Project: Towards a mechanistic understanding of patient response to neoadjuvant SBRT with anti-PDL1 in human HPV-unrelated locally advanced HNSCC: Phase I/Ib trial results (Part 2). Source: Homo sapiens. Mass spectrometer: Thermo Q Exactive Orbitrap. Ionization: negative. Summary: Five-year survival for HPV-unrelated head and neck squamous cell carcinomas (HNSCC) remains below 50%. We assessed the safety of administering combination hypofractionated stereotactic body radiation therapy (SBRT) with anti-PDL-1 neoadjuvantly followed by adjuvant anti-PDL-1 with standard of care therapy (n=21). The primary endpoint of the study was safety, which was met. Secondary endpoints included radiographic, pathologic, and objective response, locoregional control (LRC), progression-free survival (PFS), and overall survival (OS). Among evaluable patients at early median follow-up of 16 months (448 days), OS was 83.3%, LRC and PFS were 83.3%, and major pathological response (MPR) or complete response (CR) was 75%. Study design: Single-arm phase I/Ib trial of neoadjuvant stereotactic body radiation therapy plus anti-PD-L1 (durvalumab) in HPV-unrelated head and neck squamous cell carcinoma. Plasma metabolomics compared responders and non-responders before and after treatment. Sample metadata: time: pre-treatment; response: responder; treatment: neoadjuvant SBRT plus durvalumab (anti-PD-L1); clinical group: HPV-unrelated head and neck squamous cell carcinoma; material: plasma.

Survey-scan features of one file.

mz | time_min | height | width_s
164.512 | 0.54 | 1.0e6 | 1
351.012 | 0.54 | 2.0e5 | 3
348.998 | 0.54 | 2.4e6 | 5
313.065 | 0.54 | 4.8e5 | 2
677.040 | 0.54 | 2.7e5 | 2
344.005 | 0.54 | 2.6e5 | 3
345.002 | 0.55 | 3.7e5 | 4
347.003 | 0.56 | 6.9e6 | 5
348.000 | 0.56 | 6.3e6 | 4
639.094 | 0.56 | 1.0e6 | 3
640.092 | 0.56 | 8.5e5 | 3
258.016 | 0.56 | 4.4e5 | 5
350.995 | 0.56 | 3.6e5 | 5
173.499 | 0.56 | 2.8e5 | 4
100.039 | 0.56 | 2.6e5 | 1
302.005 | 0.56 | 2.6e5 | 3
678.039 | 0.56 | 2.1e5 | 2
931.183 | 0.56 | 2.0e5 | 2
351.998 | 0.56 | 4.2e5 | 4
391.009 | 0.56 | 3.4e5 | 4
353.995 | 0.56 | 2.1e5 | 4
970.131 | 0.56 | 2.0e5 | 2
622.124 | 0.57 | 1.2e6 | 4
636.085 | 0.57 | 2.9e5 | 2
583.174 | 0.58 | 6.5e6 | 3
172.997 | 0.58 | 4.1e6 | 4
913.212 | 0.58 | 1.7e6 | 3
173.995 | 0.58 | 1.5e6 | 5
188.075 | 0.58 | 3.5e5 | 3
264.953 | 0.58 | 2.4e5 | 2
175.993 | 0.58 | 2.3e5 | 4
114.055 | 0.58 | 2.2e6 | 2
88.039 | 0.58 | 8.9e5 | 3
189.087 | 0.58 | 2.7e5 | 3
897.233 | 0.58 | 2.3e5 | 3
224.072 | 0.58 | 2.1e5 | 3
129.066 | 0.58 | 1.9e5 | 3
260.011 | 0.58 | 1.9e5 | 4
116.034 | 0.59 | 1.3e6 | 3
72.992 | 0.59 | 2.7e5 | 4
101.548 | 0.59 | 2.6e5 | 2
145.037 | 0.59 | 1.1e8 | 3
123.042 | 0.59 | 3.6e7 | 3
145.538 | 0.59 | 1.3e7 | 3
143.081 | 0.59 | 6.6e6 | 3
187.071 | 0.59 | 4.4e6 | 3
123.543 | 0.59 | 4.2e6 | 3
272.065 | 0.59 | 2.3e6 | 3
101.047 | 0.59 | 2.1e6 | 2
158.105 | 0.59 | 1.7e6 | 3
86.023 | 0.59 | 1.4e6 | 3
158.045 | 0.59 | 9.1e5 | 3
202.095 | 0.59 | 7.5e5 | 3
159.113 | 0.59 | 6.1e5 | 3
100.039 | 0.59 | 6.1e5 | 2
203.103 | 0.59 | 4.6e5 | 3
623.126 | 0.59 | 3.2e5 | 4
171.000 | 0.59 | 2.3e5 | 3
228.075 | 0.59 | 2.1e5 | 3
291.083 | 0.60 | 7.4e8 | 3
164.010 | 0.60 | 3.8e8 | 3
156.022 | 0.60 | 3.8e7 | 2
96.959 | 0.60 | 1.6e7 | 2
389.051 | 0.60 | 1.3e7 | 3
261.073 | 0.60 | 6.0e6 | 3
157.020 | 0.60 | 5.3e6 | 2
621.121 | 0.60 | 5.2e6 | 4
247.093 | 0.60 | 2.7e6 | 3
273.073 | 0.60 | 1.9e6 | 3
605.143 | 0.60 | 1.8e6 | 3
201.087 | 0.60 | 1.7e6 | 3
157.097 | 0.60 | 1.7e6 | 3
190.035 | 0.60 | 1.6e6 | 3
174.040 | 0.60 | 1.5e6 | 4
951.158 | 0.60 | 1.1e6 | 4
112.936 | 0.60 | 7.3e5 | 2
935.180 | 0.60 | 6.3e5 | 3
98.954 | 0.60 | 5.8e5 | 2
305.098 | 0.60 | 5.5e5 | 3
75.007 | 0.60 | 5.1e5 | 3
228.990 | 0.60 | 4.6e5 | 2
257.021 | 0.60 | 4.1e5 | 3
238.834 | 0.60 | 4.0e5 | 4
330.095 | 0.60 | 4.0e5 | 3
240.042 | 0.60 | 3.8e5 | 2
171.076 | 0.60 | 3.7e5 | 3
183.516 | 0.60 | 3.6e5 | 3
269.009 | 0.60 | 3.4e5 | 3
426.997 | 0.60 | 3.4e5 | 1
290.670 | 0.60 | 2.9e5 | 3
217.082 | 0.60 | 2.8e5 | 3
356.993 | 0.60 | 2.7e5 | 2
283.025 | 0.60 | 2.6e5 | 3
224.065 | 0.60 | 2.5e5 | 2
271.025 | 0.60 | 2.4e5 | 3
202.003 | 0.60 | 2.4e5 | 2
291.493 | 0.60 | 2.1e5 | 3
898.235 | 0.60 | 2.1e5 | 3
88.036 | 0.60 | 2.0e5 | 1
426.022 | 0.60 | 2.0e5 | 2
283.043 | 0.60 | 1.9e5 | 2
212.065 | 0.60 | 1.9e5 | 3
329.030 | 0.60 | 8.5e7 | 2
313.053 | 0.60 | 3.9e7 | 2
191.019 | 0.60 | 2.7e7 | 3
166.007 | 0.60 | 8.1e6 | 2
284.033 | 0.60 | 7.6e6 | 2
233.077 | 0.60 | 4.3e6 | 3
165.008 | 0.60 | 2.1e6 | 2
659.068 | 0.60 | 1.9e6 | 2
333.023 | 0.60 | 1.7e6 | 2
329.532 | 0.60 | 1.5e6 | 2
289.068 | 0.60 | 1.4e6 | 3
643.090 | 0.60 | 1.2e6 | 2
494.049 | 0.60 | 9.1e5 | 2
168.005 | 0.60 | 7.9e5 | 2
268.055 | 0.60 | 7.7e5 | 2
111.007 | 0.60 | 7.1e5 | 3
352.997 | 0.60 | 6.9e5 | 2
254.993 | 0.60 | 6.3e5 | 2
186.979 | 0.60 | 6.0e5 | 2
354.993 | 0.60 | 5.5e5 | 2
486.059 | 0.60 | 5.3e5 | 2
184.985 | 0.60 | 4.9e5 | 2
405.028 | 0.60 | 4.3e5 | 2
353.009 | 0.60 | 4.0e5 | 4
212.958 | 0.60 | 3.9e5 | 2
245.077 | 0.60 | 3.7e5 | 3
256.001 | 0.60 | 3.5e5 | 2
477.076 | 0.60 | 3.0e5 | 2
256.014 | 0.60 | 2.7e5 | 3
327.015 | 0.60 | 2.5e5 | 2
240.990 | 0.60 | 2.4e5 | 2
197.000 | 0.60 | 2.0e5 | 1
215.067 | 0.61 | 7.7e6 | 3
173.008 | 0.61 | 9.1e5 | 2
133.013 | 0.61 | 9.0e5 | 3
311.037 | 0.61 | 2.3e5 | 3
627.112 | 0.61 | 1.9e5 | 2
719.097 | 0.62 | 5.0e5 | 1
85.028 | 0.62 | 2.1e5 | 3
427.007 | 0.62 | 2.6e6 | 1
134.893 | 0.62 | 2.2e6 | 1
274.105 | 0.62 | 7.4e5 | 1
196.842 | 0.62 | 7.3e5 | 2
136.890 | 0.62 | 6.8e5 | 1
100.998 | 0.62 | 5.5e5 | 2
129.018 | 0.62 | 5.2e5 | 2
176.935 | 0.62 | 3.8e5 | 1
135.894 | 0.62 | 2.3e5 | 2
96.968 | 0.63 | 3.5e7 | 1
146.045 | 0.63 | 8.1e6 | 2
132.945 | 0.63 | 6.9e6 | 1
313.065 | 0.63 | 5.6e6 | 1
78.957 | 0.63 | 5.5e6 | 1
132.029 | 0.63 | 5.0e6 | 2
154.927 | 0.63 | 4.4e6 | 1
351.012 | 0.63 | 3.3e6 | 1
135.029 | 0.63 | 2.9e6 | 1
134.942 | 0.63 | 2.6e6 | 1
195.050 | 0.63 | 2.5e6 | 1
156.924 | 0.63 | 1.4e6 | 1
203.067 | 0.63 | 1.2e6 | 1
296.038 | 0.63 | 1.1e6 | 1
239.016 | 0.63 | 1.1e6 | 2
335.035 | 0.63 | 7.5e5 | 1
191.055 | 0.63 | 5.8e5 | 1
175.071 | 0.63 | 5.8e5 | 1
165.039 | 0.63 | 5.8e5 | 1
199.969 | 0.63 | 5.5e5 | 1
70.945 | 0.63 | 4.5e5 | 1
105.018 | 0.63 | 4.4e5 | 2
368.985 | 0.63 | 4.1e5 | 1
72.942 | 0.63 | 3.8e5 | 1
193.034 | 0.63 | 3.6e5 | 1
379.971 | 0.63 | 3.0e5 | 2
98.972 | 0.63 | 2.8e5 | 1
229.082 | 0.63 | 2.5e5 | 2
122.035 | 0.63 | 2.1e5 | 4
136.050 | 0.63 | 2.0e5 | 5
290.775 | 0.63 | 1.3e6 | 2
130.888 | 0.63 | 9.9e5 | 1
128.891 | 0.63 | 9.6e5 | 1
234.868 | 0.63 | 5.2e5 | 1
198.839 | 0.63 | 4.4e5 | 2
236.865 | 0.63 | 2.8e5 | 1
294.824 | 0.63 | 2.5e5 | 1
92.926 | 0.64 | 5.9e7 | 2
94.924 | 0.64 | 4.0e7 | 2
343.995 | 0.64 | 1.2e7 | 2
268.801 | 0.64 | 1.1e7 | 1
266.804 | 0.64 | 7.0e6 | 1
270.798 | 0.64 | 7.0e6 | 1
96.921 | 0.64 | 6.9e6 | 1
150.885 | 0.64 | 5.9e6 | 1
152.883 | 0.64 | 5.9e6 | 1
288.778 | 0.64 | 4.0e6 | 2
210.842 | 0.64 | 3.8e6 | 1
208.845 | 0.64 | 2.9e6 | 1
284.775 | 0.64 | 2.9e6 | 1
